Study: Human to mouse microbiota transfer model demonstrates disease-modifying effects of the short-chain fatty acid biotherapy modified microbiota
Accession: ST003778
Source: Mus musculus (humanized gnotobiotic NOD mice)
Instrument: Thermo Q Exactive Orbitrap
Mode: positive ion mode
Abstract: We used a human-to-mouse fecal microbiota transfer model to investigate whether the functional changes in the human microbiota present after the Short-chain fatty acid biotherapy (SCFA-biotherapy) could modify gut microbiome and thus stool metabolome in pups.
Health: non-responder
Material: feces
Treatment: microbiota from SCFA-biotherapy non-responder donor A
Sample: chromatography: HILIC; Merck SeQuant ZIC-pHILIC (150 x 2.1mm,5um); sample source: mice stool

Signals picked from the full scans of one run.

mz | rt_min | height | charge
246.145 | 14.77 | 1.4e6 | -
328.101 | 14.77 | 1.2e6 | -
176.075 | 14.77 | 1.2e6 | -
94.062 | 14.79 | 4.5e6 | -
238.093 | 14.79 | 2.2e6 | -
314.136 | 14.80 | 1.3e6 | -
228.108 | 14.82 | 2.1e6 | -
196.082 | 14.82 | 1.5e6 | -
360.167 | 14.82 | 1.4e6 | -
331.198 | 14.82 | 1.1e6 | -
272.125 | 14.83 | 4.5e6 | -
319.149 | 14.83 | 1.7e6 | -
419.204 | 14.83 | 1.4e6 | -
586.283 | 14.83 | 1.2e6 | -
335.158 | 14.83 | 9.9e5 | -
337.161 | 14.85 | 4.3e6 | -
331.126 | 14.85 | 3.7e6 | -
145.097 | 14.85 | 3.0e6 | -
292.086 | 14.85 | 1.7e6 | -
204.124 | 14.85 | 1.5e6 | -
274.140 | 14.86 | 4.8e6 | -
206.103 | 14.86 | 4.4e6 | -
259.140 | 14.86 | 3.5e6 | -
233.064 | 14.86 | 1.3e6 | -
315.154 | 14.88 | 3.9e6 | -
316.188 | 14.88 | 2.5e6 | -
280.140 | 14.88 | 2.1e6 | -
366.177 | 14.88 | 1.9e6 | -
132.102 | 14.88 | 1.2e6 | -
285.122 | 14.88 | 1.0e6 | -
400.208 | 14.89 | 1.5e6 | -
170.043 | 14.89 | 1.4e6 | -
545.258 | 14.89 | 1.0e6 | -
154.075 | 14.91 | 4.0e6 | -
308.065 | 14.91 | 2.5e6 | -
326.172 | 14.91 | 1.2e6 | -
415.171 | 14.91 | 1.0e6 | -
282.107 | 14.92 | 4.4e6 | -
367.223 | 14.92 | 3.2e6 | 1
324.156 | 14.92 | 2.1e6 | 1
232.130 | 14.92 | 2.0e6 | -
112.051 | 14.92 | 1.2e6 | -
186.088 | 14.92 | 1.1e6 | -
272.089 | 14.92 | 1.1e6 | -
351.176 | 14.94 | 2.5e6 | -
289.188 | 14.94 | 2.1e6 | -
294.147 | 14.94 | 1.4e6 | -
382.171 | 14.94 | 1.4e6 | -
349.213 | 14.94 | 1.3e6 | -
358.210 | 14.94 | 1.2e6 | -
342.168 | 14.94 | 1.0e6 | -
302.171 | 14.95 | 2.6e6 | -
405.159 | 14.95 | 1.3e6 | -
361.173 | 14.97 | 1.9e6 | -
432.246 | 14.97 | 1.4e6 | -
246.061 | 14.97 | 1.1e6 | -
375.189 | 14.98 | 1.5e6 | -
404.155 | 15.00 | 5.0e6 | -
302.147 | 15.00 | 3.3e6 | -
391.184 | 15.00 | 1.4e6 | -
120.066 | 15.01 | 5.0e6 | -
206.045 | 15.01 | 4.6e6 | -
160.108 | 15.01 | 3.9e6 | -
434.214 | 15.01 | 2.9e6 | -
176.056 | 15.01 | 2.2e6 | -
293.134 | 15.01 | 1.9e6 | -
384.151 | 15.01 | 1.7e6 | -
190.119 | 15.01 | 1.4e6 | -
147.089 | 15.01 | 1.1e6 | -
310.151 | 15.01 | 1.0e6 | -
346.209 | 15.01 | 1.0e6 | -
296.098 | 15.03 | 3.4e6 | -
453.209 | 15.03 | 2.3e6 | -
274.092 | 15.03 | 2.3e6 | -
373.173 | 15.03 | 2.0e6 | -
283.129 | 15.03 | 1.6e6 | -
264.048 | 15.03 | 1.5e6 | -
414.139 | 15.03 | 1.5e6 | -
403.183 | 15.03 | 1.2e6 | -
136.590 | 15.03 | 1.0e6 | -
393.187 | 15.04 | 3.0e6 | 1
268.104 | 15.04 | 2.5e6 | -
288.121 | 15.04 | 2.4e6 | -
244.166 | 15.04 | 2.1e6 | -
242.066 | 15.04 | 1.8e6 | -
142.050 | 15.04 | 1.6e6 | -
172.108 | 15.04 | 1.5e6 | -
466.230 | 15.04 | 1.4e6 | -
114.055 | 15.04 | 1.3e6 | -
332.183 | 15.04 | 1.2e6 | -
346.134 | 15.04 | 1.2e6 | -
249.108 | 15.04 | 1.0e6 | -
136.064 | 15.06 | 4.3e6 | -
278.088 | 15.06 | 1.0e6 | -
274.160 | 15.06 | 1.0e6 | -
172.061 | 15.07 | 3.8e6 | -
259.093 | 15.07 | 1.3e6 | -
369.214 | 15.07 | 1.3e6 | -
245.114 | 15.09 | 4.1e6 | -
169.059 | 15.09 | 1.6e6 | -
262.140 | 15.09 | 1.0e6 | -
231.109 | 15.11 | 3.1e6 | -
303.178 | 15.11 | 2.4e6 | -
228.051 | 15.11 | 1.5e6 | -
316.163 | 15.11 | 1.2e6 | -
257.123 | 15.11 | 1.0e6 | -
285.144 | 15.12 | 2.2e6 | -
359.181 | 15.12 | 1.6e6 | -
235.093 | 15.12 | 1.2e6 | -
416.215 | 15.14 | 4.5e6 | -
264.108 | 15.14 | 3.6e6 | -
318.131 | 15.14 | 2.6e6 | -
382.197 | 15.14 | 1.3e6 | -
199.101 | 15.14 | 1.2e6 | -
236.077 | 15.14 | 1.2e6 | -
245.206 | 15.15 | 2.1e6 | -
432.211 | 15.15 | 1.3e6 | -
362.192 | 15.15 | 1.1e6 | -
256.622 | 15.15 | 1.0e6 | -
312.083 | 15.17 | 5.0e6 | 1
335.064 | 15.17 | 2.4e6 | -
260.124 | 15.17 | 1.9e6 | -
342.125 | 15.17 | 1.9e6 | -
250.082 | 15.17 | 1.9e6 | -
286.129 | 15.17 | 1.8e6 | -
272.172 | 15.17 | 1.4e6 | -
255.107 | 15.17 | 1.3e6 | -
422.106 | 15.17 | 1.2e6 | -
352.185 | 15.17 | 1.0e6 | -
358.101 | 15.18 | 1.9e6 | -
319.163 | 15.18 | 1.1e6 | -
315.167 | 15.18 | 1.1e6 | -
458.266 | 15.20 | 2.1e6 | -
296.161 | 15.20 | 1.3e6 | -
446.196 | 15.20 | 1.1e6 | -
387.176 | 15.21 | 1.8e6 | -
311.161 | 15.23 | 3.3e6 | 1
488.198 | 15.23 | 1.1e6 | -
418.202 | 15.24 | 3.4e6 | -
118.095 | 15.24 | 3.2e6 | -
134.081 | 15.24 | 3.2e6 | -
348.164 | 15.24 | 1.0e6 | -
241.082 | 15.24 | 9.8e5 | -
376.184 | 15.26 | 3.7e6 | -
371.230 | 15.26 | 2.0e6 | -
139.056 | 15.26 | 1.5e6 | -
379.188 | 15.26 | 1.1e6 | -
347.193 | 15.26 | 1.1e6 | -
301.649 | 15.27 | 2.6e6 | -
313.139 | 15.27 | 1.6e6 | -
174.088 | 15.27 | 1.5e6 | -
291.155 | 15.29 | 2.7e6 | -
116.034 | 15.29 | 1.1e6 | -
132.077 | 15.29 | 1.1e6 | -
118.072 | 15.30 | 2.9e6 | -
254.150 | 15.30 | 1.1e6 | -
331.126 | 15.32 | 4.3e6 | 1
386.204 | 15.32 | 1.5e6 | -
501.229 | 15.32 | 1.1e6 | -
336.048 | 15.32 | 1.0e6 | -
118.079 | 15.33 | 3.1e6 | -
119.083 | 15.33 | 2.3e6 | -
450.161 | 15.33 | 1.1e6 | -
481.215 | 15.33 | 1.1e6 | -
118.121 | 15.33 | 1.1e6 | -
176.119 | 15.35 | 3.4e6 | -
176.083 | 15.35 | 2.1e6 | -
701.494 | 15.35 | 1.4e6 | -
279.134 | 15.35 | 1.1e6 | -
570.424 | 15.35 | 1.0e6 | -
130.159 | 15.36 | 2.9e6 | -
219.098 | 15.36 | 2.6e6 | -
275.136 | 15.36 | 2.2e6 | -
232.046 | 15.36 | 2.1e6 | -
97.991 | 15.36 | 2.1e6 | -
284.135 | 15.36 | 1.3e6 | -
248.113 | 15.38 | 4.7e6 | -
301.139 | 15.38 | 4.6e6 | -
374.145 | 15.38 | 1.9e6 | -
344.255 | 15.38 | 1.3e6 | -
247.166 | 15.38 | 1.2e6 | -
295.166 | 15.38 | 1.2e6 | -
322.187 | 15.39 | 5.2e6 | 1
130.098 | 15.39 | 2.5e6 | -
460.204 | 15.39 | 1.1e6 | -
223.093 | 15.41 | 1.5e6 | -
139.069 | 15.41 | 1.5e6 | -
203.114 | 15.42 | 4.6e6 | -
331.149 | 15.42 | 3.3e6 | -
447.209 | 15.42 | 2.4e6 | -
205.082 | 15.42 | 1.4e6 | -
266.093 | 15.42 | 1.2e6 | -
295.114 | 15.42 | 1.1e6 | -
177.100 | 15.44 | 3.6e6 | -
572.814 | 15.44 | 1.8e6 | -
245.186 | 15.44 | 1.7e6 | -
216.064 | 15.44 | 1.7e6 | -
427.183 | 15.44 | 9.8e5 | -
126.022 | 15.46 | 2.4e6 | -
118.101 | 15.47 | 2.2e6 | -
233.125 | 15.47 | 1.5e6 | -
248.059 | 15.47 | 1.4e6 | -
353.166 | 15.47 | 1.0e6 | -
373.160 | 15.49 | 3.9e6 | -
276.167 | 15.49 | 3.7e6 | -
495.288 | 15.49 | 3.1e6 | -
163.060 | 15.49 | 2.7e6 | -
572.312 | 15.49 | 2.2e6 | -
145.050 | 15.49 | 1.4e6 | -
381.180 | 15.49 | 1.1e6 | -
329.193 | 15.50 | 1.7e6 | -
314.657 | 15.50 | 1.7e6 | -
212.623 | 15.50 | 1.7e6 | -
291.119 | 15.50 | 1.6e6 | -
383.181 | 15.50 | 1.4e6 | -
254.070 | 15.50 | 1.2e6 | -
224.067 | 15.50 | 1.1e6 | -
273.120 | 15.50 | 1.1e6 | -
395.218 | 15.50 | 1.0e6 | -
148.097 | 15.52 | 3.9e6 | -
253.111 | 15.52 | 1.9e6 | -
352.160 | 15.53 | 3.6e6 | -
128.071 | 15.53 | 2.2e6 | -
304.103 | 15.53 | 1.8e6 | -
166.071 | 15.53 | 1.1e6 | -
254.150 | 15.53 | 1.0e6 | -
277.140 | 15.55 | 4.4e6 | 1
310.177 | 15.55 | 2.6e6 | -
302.135 | 15.55 | 1.1e6 | -
321.130 | 15.56 | 4.4e6 | 1
184.074 | 15.56 | 3.8e6 | -
248.161 | 15.56 | 2.3e6 | -
310.114 | 15.56 | 2.2e6 | -
362.144 | 15.56 | 2.0e6 | 1
368.194 | 15.56 | 1.7e6 | -
162.088 | 15.56 | 1.6e6 | -
262.104 | 15.56 | 1.6e6 | -
263.124 | 15.56 | 1.5e6 | -
205.119 | 15.56 | 1.4e6 | -
220.082 | 15.56 | 1.3e6 | -
380.184 | 15.56 | 1.3e6 | -
245.150 | 15.56 | 1.1e6 | -
435.191 | 15.58 | 3.6e6 | -
469.203 | 15.58 | 2.4e6 | -
327.155 | 15.58 | 2.3e6 | -
191.067 | 15.58 | 1.9e6 | -
234.098 | 15.58 | 1.9e6 | -
458.225 | 15.58 | 1.4e6 | -
265.090 | 15.59 | 3.2e6 | -
285.145 | 15.59 | 3.0e6 | -
272.161 | 15.59 | 2.7e6 | -
318.167 | 15.59 | 1.3e6 | -
343.113 | 15.59 | 1.1e6 | -
406.219 | 15.59 | 1.1e6 | -
319.148 | 15.61 | 3.3e6 | -
365.106 | 15.61 | 2.0e6 | -
418.231 | 15.61 | 1.5e6 | -
287.123 | 15.61 | 1.1e6 | -
184.028 | 15.62 | 1.6e6 | -
259.141 | 15.64 | 4.5e6 | -
436.186 | 15.64 | 1.3e6 | -
445.194 | 15.65 | 4.6e6 | -
375.117 | 15.65 | 2.7e6 | -
238.093 | 15.65 | 2.4e6 | -
299.160 | 15.65 | 1.7e6 | -
333.178 | 15.65 | 1.3e6 | 1
452.215 | 15.65 | 1.2e6 | -
421.194 | 15.65 | 1.2e6 | -
304.151 | 15.65 | 1.0e6 | -
150.076 | 15.67 | 3.8e6 | -
296.098 | 15.67 | 3.6e6 | -
264.619 | 15.67 | 1.6e6 | -
401.192 | 15.67 | 1.2e6 | -
195.029 | 15.68 | 4.4e6 | -
382.173 | 15.68 | 3.2e6 | -
231.098 | 15.68 | 2.8e6 | -
343.186 | 15.68 | 2.2e6 | -
316.187 | 15.68 | 2.0e6 | 1
241.119 | 15.68 | 1.4e6 | -
326.145 | 15.68 | 1.4e6 | -
246.109 | 15.68 | 1.4e6 | -
258.119 | 15.68 | 1.0e6 | -
340.188 | 15.70 | 2.3e6 | 1
279.048 | 15.70 | 1.5e6 | -
409.169 | 15.70 | 1.4e6 | -
397.234 | 15.70 | 1.1e6 | -
272.136 | 15.71 | 1.2e6 | -
168.079 | 15.73 | 1.4e6 | -
290.088 | 15.74 | 4.1e6 | -
273.061 | 15.74 | 1.5e6 | -
446.195 | 15.74 | 1.0e6 | -
309.182 | 15.74 | 9.9e5 | -
408.166 | 15.76 | 5.1e6 | -
429.095 | 15.76 | 3.0e6 | 1
324.129 | 15.76 | 2.5e6 | -
420.163 | 15.76 | 2.0e6 | -
406.146 | 15.76 | 1.3e6 | -
360.176 | 15.77 | 4.1e6 | -
342.167 | 15.77 | 3.8e6 | -
372.186 | 15.77 | 2.7e6 | -
317.146 | 15.79 | 1.4e6 | -
399.145 | 15.82 | 3.3e6 | -
269.186 | 15.82 | 2.5e6 | -
254.124 | 15.82 | 2.3e6 | -
113.071 | 15.84 | 1.7e6 | -
232.082 | 15.84 | 1.3e6 | -
367.114 | 15.85 | 1.5e6 | -
144.102 | 15.85 | 1.5e6 | -
264.171 | 15.85 | 1.4e6 | -
444.222 | 15.85 | 1.2e6 | -
268.104 | 15.85 | 1.0e6 | -
300.192 | 15.85 | 9.8e5 | -
127.069 | 15.87 | 2.5e6 | -
198.086 | 15.87 | 2.2e6 | -
222.614 | 15.87 | 1.3e6 | -
296.161 | 15.88 | 1.6e6 | -
389.117 | 15.88 | 1.5e6 | -
354.167 | 15.88 | 1.1e6 | -
339.155 | 15.90 | 2.0e6 | -
209.140 | 15.90 | 1.0e6 | -
132.102 | 15.91 | 1.1e6 | -
370.173 | 15.93 | 5.1e6 | -
233.125 | 15.93 | 2.5e6 | -
118.061 | 15.93 | 1.3e6 | -
351.176 | 15.94 | 3.6e6 | -
275.173 | 15.94 | 1.7e6 | -
132.066 | 15.94 | 1.4e6 | -
368.182 | 15.94 | 1.2e6 | -
324.192 | 15.94 | 1.2e6 | -
330.119 | 15.94 | 1.2e6 | -
434.215 | 15.96 | 1.7e6 | -
339.069 | 15.96 | 1.2e6 | -
452.176 | 15.99 | 1.6e6 | -
346.213 | 15.99 | 1.0e6 | -
513.123 | 15.99 | 9.9e5 | -
472.208 | 16.00 | 4.7e6 | -
261.156 | 16.00 | 1.3e6 | -
366.130 | 16.02 | 2.2e6 | -
260.136 | 16.02 | 1.5e6 | -
319.162 | 16.03 | 2.8e6 | 1
428.177 | 16.03 | 2.4e6 | -
393.187 | 16.03 | 1.3e6 | 1
278.187 | 16.03 | 1.1e6 | -
325.177 | 16.03 | 1.0e6 | -
492.193 | 16.05 | 1.7e6 | -
209.607 | 16.05 | 1.3e6 | -
266.187 | 16.05 | 1.2e6 | -
418.204 | 16.05 | 1.0e6 | -
266.137 | 16.05 | 1.0e6 | -
390.200 | 16.05 | 1.0e6 | -
398.192 | 16.05 | 1.0e6 | -
271.129 | 16.07 | 2.5e6 | -
486.183 | 16.07 | 1.6e6 | -
353.111 | 16.07 | 1.1e6 | -
253.119 | 16.07 | 1.0e6 | -
364.188 | 16.07 | 1.0e6 | -
343.174 | 16.08 | 1.5e6 | -
383.079 | 16.08 | 1.0e6 | -
94.930 | 16.10 | 3.3e6 | -
428.247 | 16.10 | 2.1e6 | -
335.158 | 16.10 | 1.2e6 | -
257.150 | 16.11 | 4.4e6 | -
233.150 | 16.11 | 3.9e6 | 1
314.184 | 16.11 | 1.5e6 | -
473.212 | 16.11 | 1.4e6 | -
307.096 | 16.11 | 1.3e6 | -
373.159 | 16.11 | 1.1e6 | -
286.177 | 16.13 | 2.0e6 | 1
437.188 | 16.14 | 1.1e6 | -
295.105 | 16.16 | 1.3e6 | -
515.273 | 16.16 | 1.2e6 | 1
417.186 | 16.17 | 3.7e6 | 1
389.133 | 16.17 | 1.1e6 | -
261.145 | 16.19 | 1.9e6 | -
204.099 | 16.20 | 4.4e6 | 1
98.060 | 16.20 | 1.7e6 | -
338.183 | 16.22 | 4.0e6 | 1
291.154 | 16.22 | 2.1e6 | -
407.230 | 16.22 | 1.5e6 | -
239.151 | 16.22 | 1.1e6 | -
361.159 | 16.23 | 3.5e6 | -
399.176 | 16.23 | 1.3e6 | -
220.119 | 16.23 | 1.1e6 | -
463.204 | 16.25 | 2.3e6 | -
94.930 | 16.26 | 4.7e6 | -
326.050 | 16.26 | 4.0e6 | -
304.188 | 16.26 | 3.6e6 | 1
404.215 | 16.26 | 2.3e6 | -
456.214 | 16.26 | 2.0e6 | -
334.162 | 16.26 | 1.8e6 | -
197.098 | 16.28 | 3.4e6 | -
289.164 | 16.31 | 1.6e6 | -
172.072 | 16.33 | 1.4e6 | -
192.139 | 16.33 | 1.3e6 | -
402.203 | 16.33 | 1.1e6 | -
271.141 | 16.34 | 3.2e6 | 2
309.129 | 16.36 | 1.4e6 | -
262.152 | 16.37 | 3.0e6 | -
304.162 | 16.40 | 2.2e6 | 1
267.135 | 16.40 | 1.5e6 | -
